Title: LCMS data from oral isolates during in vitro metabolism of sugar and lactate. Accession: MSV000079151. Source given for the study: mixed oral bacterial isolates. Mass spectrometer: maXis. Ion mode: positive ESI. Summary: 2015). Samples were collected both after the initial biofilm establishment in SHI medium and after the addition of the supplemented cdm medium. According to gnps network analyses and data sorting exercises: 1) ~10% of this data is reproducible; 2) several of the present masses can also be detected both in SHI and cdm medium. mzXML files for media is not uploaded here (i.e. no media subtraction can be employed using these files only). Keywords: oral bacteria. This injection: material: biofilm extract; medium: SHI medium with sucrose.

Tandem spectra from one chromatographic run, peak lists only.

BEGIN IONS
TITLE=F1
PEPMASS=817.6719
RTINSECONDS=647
174.058 12
184.074 100
225.043 11
238.994 14
264.273 12
355.068 11
356.050 12
453.005 11
616.170 12
817.678 15
END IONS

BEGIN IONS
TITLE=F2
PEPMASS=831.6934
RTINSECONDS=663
104.105 11
146.983 10
184.073 100
221.086 10
286.007 12
344.915 12
573.226 10
773.439 10
829.023 13
831.691 17
END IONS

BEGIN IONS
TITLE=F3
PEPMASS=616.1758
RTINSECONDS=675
270.988 14
347.212 14
466.701 14
498.157 16
498.576 15
540.008 17
543.146 14
557.164 64
558.165 47
616.173 100
END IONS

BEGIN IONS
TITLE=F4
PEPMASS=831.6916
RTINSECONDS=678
183.846 8
184.073 100
185.074 12
243.074 8
359.032 8
664.973 8
765.978 7
770.016 10
806.062 9
831.686 25
END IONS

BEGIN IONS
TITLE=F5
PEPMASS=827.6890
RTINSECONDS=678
125.033 10
184.073 100
229.976 10
288.977 12
291.969 12
410.165 10
444.155 11
525.304 10
736.946 11
825.659 10
END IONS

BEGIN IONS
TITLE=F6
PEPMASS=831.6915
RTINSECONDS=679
62.998 10
140.063 10
184.074 100
185.079 11
282.280 11
300.064 11
355.075 12
468.696 10
670.635 11
831.692 21
END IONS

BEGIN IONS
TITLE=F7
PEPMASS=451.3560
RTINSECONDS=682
159.042 14
159.080 13
187.074 53
197.099 14
211.121 13
213.089 23
227.107 14
424.184 17
437.802 13
451.357 100
END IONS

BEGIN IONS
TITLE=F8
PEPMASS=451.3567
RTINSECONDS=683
68.979 16
156.176 16
157.099 16
159.087 16
172.083 19
173.063 16
185.096 16
187.077 30
213.092 28
451.358 100
END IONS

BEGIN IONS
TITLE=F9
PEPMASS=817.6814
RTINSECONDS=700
49.896 13
123.888 13
165.931 13
184.072 100
299.053 12
401.029 16
813.679 15
814.504 12
814.572 13
817.672 25
END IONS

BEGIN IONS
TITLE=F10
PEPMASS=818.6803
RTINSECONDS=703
184.073 100
185.085 17
195.060 17
256.829 13
277.880 13
316.968 15
355.064 14
355.090 17
358.903 15
692.999 15
END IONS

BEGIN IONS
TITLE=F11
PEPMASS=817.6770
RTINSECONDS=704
104.107 8
158.063 7
184.073 100
185.079 15
283.997 8
449.298 8
490.337 10
815.689 12
815.730 7
817.671 25
END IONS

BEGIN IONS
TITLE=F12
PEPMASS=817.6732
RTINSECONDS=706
124.999 9
162.961 11
184.072 100
331.033 10
353.037 8
369.211 11
512.156 8
578.120 8
815.625 9
817.674 17
END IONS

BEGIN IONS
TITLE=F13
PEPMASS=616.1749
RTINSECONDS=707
136.064 14
172.961 17
394.022 14
449.311 15
498.142 13
557.169 48
558.163 13
558.389 13
559.161 14
616.168 100
END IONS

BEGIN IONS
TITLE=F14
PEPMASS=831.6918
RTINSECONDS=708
125.002 5
184.074 100
185.078 15
186.080 7
267.999 5
612.676 4
617.167 6
828.707 6
829.700 5
831.691 17
END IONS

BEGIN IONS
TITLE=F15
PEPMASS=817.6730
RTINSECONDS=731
99.118 7
171.149 8
184.073 100
185.074 20
186.076 11
466.426 8
552.383 7
633.581 8
814.687 21
817.673 32
END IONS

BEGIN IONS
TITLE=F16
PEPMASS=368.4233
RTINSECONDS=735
164.921 8
267.004 6
272.226 8
279.992 8
288.828 7
288.886 8
329.173 9
348.977 7
366.135 7
368.424 100
END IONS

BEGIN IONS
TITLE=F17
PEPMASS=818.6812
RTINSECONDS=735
124.995 8
184.074 100
184.106 7
186.077 10
299.057 8
355.069 8
359.033 8
815.693 8
816.637 8
818.671 16
END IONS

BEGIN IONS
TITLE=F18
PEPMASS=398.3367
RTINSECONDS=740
137.091 14
149.063 13
184.072 100
199.078 14
262.254 19
264.267 19
265.268 14
348.080 13
371.242 13
377.272 12
END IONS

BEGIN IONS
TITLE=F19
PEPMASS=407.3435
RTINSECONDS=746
106.071 14
121.105 13
131.065 14
177.166 15
184.071 100
264.262 51
265.127 15
304.078 17
398.847 13
405.324 16
END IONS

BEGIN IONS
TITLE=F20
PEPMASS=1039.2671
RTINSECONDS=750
149.043 45
225.044 50
239.094 67
299.062 99
355.068 100
356.070 54
359.029 41
429.087 63
503.110 45
505.105 54
END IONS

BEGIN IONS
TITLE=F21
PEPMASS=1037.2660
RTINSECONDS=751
149.046 31
221.084 34
225.042 42
239.095 55
299.060 100
355.068 89
356.068 70
429.087 39
503.105 50
504.107 36
END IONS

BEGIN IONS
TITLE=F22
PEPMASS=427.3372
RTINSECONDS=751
181.050 8
196.860 8
235.171 9
265.253 8
311.036 12
363.834 10
391.339 8
425.290 19
425.345 10
427.338 100
END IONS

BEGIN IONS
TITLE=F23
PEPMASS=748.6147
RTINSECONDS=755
184.074 100
185.079 15
186.081 13
242.278 13
467.410 11
506.992 12
605.552 11
606.546 13
746.559 11
748.612 33
END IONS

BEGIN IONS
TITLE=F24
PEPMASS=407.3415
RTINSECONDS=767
122.035 10
122.831 10
123.120 10
184.073 100
184.107 11
185.079 11
220.091 10
242.117 10
264.269 43
390.907 11
END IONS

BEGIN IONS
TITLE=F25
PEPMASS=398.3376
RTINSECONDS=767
96.082 15
155.013 18
158.058 19
184.074 100
184.180 17
264.268 49
311.278 15
334.045 16
354.379 22
380.259 17
END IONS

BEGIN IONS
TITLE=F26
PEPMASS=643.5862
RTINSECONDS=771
121.012 51
122.992 14
123.009 26
137.009 22
153.005 14
171.014 37
283.258 15
296.322 18
391.311 22
643.581 100
END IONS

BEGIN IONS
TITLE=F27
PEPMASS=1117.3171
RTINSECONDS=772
149.044 30
239.094 27
281.049 24
341.021 36
355.069 100
356.069 34
359.024 62
371.102 81
429.089 44
430.084 24
END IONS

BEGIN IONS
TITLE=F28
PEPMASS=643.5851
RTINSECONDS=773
121.013 57
137.008 36
138.009 17
139.006 31
153.003 16
155.019 21
171.013 24
377.852 16
578.679 16
643.585 100
END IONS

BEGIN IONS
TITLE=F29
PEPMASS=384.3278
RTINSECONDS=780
116.017 10
135.087 13
145.061 10
238.807 10
303.870 12
367.330 9
374.897 12
382.331 8
382.417 9
384.328 100
END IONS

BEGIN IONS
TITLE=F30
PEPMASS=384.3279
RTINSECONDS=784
143.957 14
159.111 13
161.970 10
192.867 10
236.236 12
279.124 10
283.090 11
298.148 11
375.186 12
384.327 100
END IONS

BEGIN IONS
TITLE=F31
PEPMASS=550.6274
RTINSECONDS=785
101.073 7
112.998 7
329.036 7
396.258 6
399.998 6
515.202 8
534.519 8
536.060 8
548.340 9
550.626 100
END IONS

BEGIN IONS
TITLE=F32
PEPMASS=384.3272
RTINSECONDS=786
132.050 9
184.077 12
186.073 14
251.949 9
270.804 11
311.194 11
366.318 10
382.326 12
382.430 12
384.329 100
END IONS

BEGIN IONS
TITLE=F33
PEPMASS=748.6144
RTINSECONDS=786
125.001 7
184.073 100
184.174 8
185.101 7
605.544 14
606.555 10
607.550 7
709.380 9
746.571 12
748.618 26
END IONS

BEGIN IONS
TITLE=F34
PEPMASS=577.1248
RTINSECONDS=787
196.860 17
207.033 25
223.063 92
225.043 100
227.038 29
281.053 21
283.029 19
297.086 21
299.057 35
447.033 35
END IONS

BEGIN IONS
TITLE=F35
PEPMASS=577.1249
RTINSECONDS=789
207.030 23
208.031 17
209.008 15
223.063 100
224.071 16
225.042 76
226.042 17
227.037 14
299.058 18
300.066 17
END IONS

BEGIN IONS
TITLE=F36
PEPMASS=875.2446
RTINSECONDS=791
221.086 36
239.094 50
281.051 33
285.006 19
299.059 26
300.060 19
355.069 100
357.065 34
359.028 22
503.107 21
END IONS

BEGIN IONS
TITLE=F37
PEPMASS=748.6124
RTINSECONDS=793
100.014 15
125.135 15
184.073 100
604.576 20
605.549 36
606.542 21
611.539 17
718.541 17
746.570 16
748.619 30
END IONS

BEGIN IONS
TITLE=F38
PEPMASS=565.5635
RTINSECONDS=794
207.035 33
223.063 100
224.063 21
225.042 77
226.044 28
282.279 62
283.283 25
299.311 22
310.305 23
565.558 51
END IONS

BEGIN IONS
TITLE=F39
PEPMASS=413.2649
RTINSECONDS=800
184.073 61
185.074 24
199.005 16
207.114 17
264.267 54
380.278 17
388.786 24
410.446 17
411.440 20
413.265 100
END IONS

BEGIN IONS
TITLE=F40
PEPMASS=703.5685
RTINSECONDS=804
111.084 11
124.997 11
125.079 8
184.073 100
297.288 8
561.522 15
563.506 48
564.506 19
565.560 10
703.573 19
END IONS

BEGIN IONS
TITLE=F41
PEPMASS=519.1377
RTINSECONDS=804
149.046 16
167.054 19
223.064 29
225.043 26
226.043 17
281.053 29
299.063 100
300.063 18
327.962 15
415.039 18
END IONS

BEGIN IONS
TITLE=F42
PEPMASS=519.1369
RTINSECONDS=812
167.055 24
168.057 25
223.070 33
225.041 53
281.051 37
299.060 100
300.062 25
361.030 26
415.037 24
517.371 24
END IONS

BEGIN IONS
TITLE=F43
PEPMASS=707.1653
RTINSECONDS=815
184.073 86
225.046 25
356.072 29
371.098 26
373.094 28
374.100 28
431.081 22
564.504 22
705.588 24
707.168 100
END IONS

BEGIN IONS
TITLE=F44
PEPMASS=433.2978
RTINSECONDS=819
164.985 24
178.998 21
194.997 29
197.009 31
199.987 19
210.989 28
214.986 55
281.101 20
389.781 24
433.298 100
END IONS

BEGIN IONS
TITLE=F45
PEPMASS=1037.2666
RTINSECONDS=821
221.084 33
225.042 39
239.093 60
240.093 32
299.060 53
355.069 100
356.071 38
359.029 40
429.086 45
503.105 33
END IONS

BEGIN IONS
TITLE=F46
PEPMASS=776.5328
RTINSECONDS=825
439.206 49
495.264 94
496.261 44
551.326 36
579.525 21
608.393 22
663.451 100
664.453 57
773.616 24
776.534 28
END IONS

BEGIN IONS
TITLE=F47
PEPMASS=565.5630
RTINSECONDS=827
194.019 16
271.881 15
281.295 28
282.277 62
299.308 22
310.309 100
311.320 26
518.102 18
545.415 15
565.563 68
END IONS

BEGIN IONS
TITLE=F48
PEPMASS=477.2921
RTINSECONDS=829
147.116 21
153.002 16
171.017 17
253.043 91
254.044 17
309.102 28
365.165 100
366.171 24
421.229 46
475.401 37
END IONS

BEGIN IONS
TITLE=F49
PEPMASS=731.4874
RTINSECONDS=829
184.073 17
427.251 28
591.358 26
591.562 29
592.358 18
610.255 17
647.420 23
686.435 100
687.443 92
688.441 35
END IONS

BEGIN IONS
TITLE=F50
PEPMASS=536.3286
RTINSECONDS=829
253.043 43
254.247 29
282.278 100
283.281 30
318.793 30
365.164 33
421.226 48
422.236 32
477.291 50
489.807 46
END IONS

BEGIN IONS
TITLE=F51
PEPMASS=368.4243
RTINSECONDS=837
149.128 5
203.043 4
268.976 6
269.116 3
285.010 4
331.325 4
349.345 5
355.070 5
366.369 18
368.425 100
END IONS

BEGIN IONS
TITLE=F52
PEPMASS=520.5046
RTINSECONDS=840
149.044 39
207.033 35
223.064 89
225.042 91
226.043 44
281.049 56
297.084 39
299.060 100
300.061 41
344.969 32
END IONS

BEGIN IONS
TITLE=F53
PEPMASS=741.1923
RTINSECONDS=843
149.044 44
299.061 77
300.063 34
344.976 35
355.067 40
359.027 48
429.086 51
430.089 36
503.104 100
504.108 43
END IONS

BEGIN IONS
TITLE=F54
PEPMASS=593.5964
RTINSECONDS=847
223.062 28
225.042 32
281.050 27
282.053 16
297.082 44
299.061 100
310.309 30
355.069 50
356.071 18
593.596 22
END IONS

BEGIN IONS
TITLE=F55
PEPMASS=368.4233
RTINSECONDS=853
265.029 6
266.994 8
266.998 6
268.977 6
281.049 7
285.011 12
320.798 5
355.068 25
359.170 6
368.424 100
END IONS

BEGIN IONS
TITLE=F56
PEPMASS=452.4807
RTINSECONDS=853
154.998 6
209.096 6
282.970 5
284.294 14
285.295 11
319.272 6
368.176 5
410.813 6
439.313 5
452.480 100
END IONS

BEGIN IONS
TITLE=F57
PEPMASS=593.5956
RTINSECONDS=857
223.062 25
225.041 22
281.051 48
285.010 15
297.081 52
299.061 100
300.061 15
310.309 28
355.068 52
356.070 17
END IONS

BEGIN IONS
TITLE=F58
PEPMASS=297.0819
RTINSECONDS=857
182.124 31
221.023 31
225.039 57
248.988 37
265.019 35
266.020 53
266.996 100
281.049 87
282.053 52
283.029 90
END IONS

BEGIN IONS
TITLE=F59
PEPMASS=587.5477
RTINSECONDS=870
95.087 16
116.971 16
131.092 15
147.060 15
270.043 17
283.046 16
365.120 16
523.828 16
562.011 16
587.547 100
END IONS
